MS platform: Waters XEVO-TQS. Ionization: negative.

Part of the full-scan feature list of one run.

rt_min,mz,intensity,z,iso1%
0.78,162.696,4.9e6,-,-
0.82,169.228,3.6e7,-,-
0.82,169.292,3.1e7,-,-
0.82,169.164,2.9e7,-,-
0.82,169.356,2.7e7,-,-
0.82,169.420,2.2e7,-,-
0.82,59.267,1.5e7,-,-
0.82,169.484,1.1e7,-,-
0.85,58.691,1.9e7,-,-
0.85,58.499,1.1e7,-,-
0.85,173.262,8.7e6,-,-
0.85,213.030,6.3e6,-,-
0.85,233.265,4.8e6,-,-
0.85,119.020,4.7e6,-,-
0.88,58.563,1.9e7,-,-
0.88,118.956,6.0e6,-,-
0.88,163.144,5.6e6,-,-
0.88,212.710,5.0e6,-,-
0.88,162.888,5.0e6,-,-
0.88,233.201,4.7e6,-,-
1.12,168.780,2.6e7,-,-
1.12,172.878,1.2e7,-,-
1.12,172.750,1.1e7,-,-
1.12,172.686,1.0e7,-,-
1.12,173.326,5.8e6,-,-
1.12,118.828,5.1e6,-,-
1.12,58.370,4.9e6,-,-
1.12,119.084,4.9e6,-,-
1.12,155.331,4.8e6,-,-
1.16,58.883,2.8e7,-,-
1.16,59.011,2.3e7,-,-
1.16,59.139,2.1e7,-,-
1.16,59.267,1.9e7,-,-
1.16,59.203,1.6e7,-,-
1.16,59.331,1.2e7,-,-
1.16,172.494,8.1e6,-,-
1.16,155.139,5.5e6,-,-
1.16,154.627,5.4e6,-,-
1.19,58.947,2.5e7,-,-
1.19,58.819,2.5e7,-,-
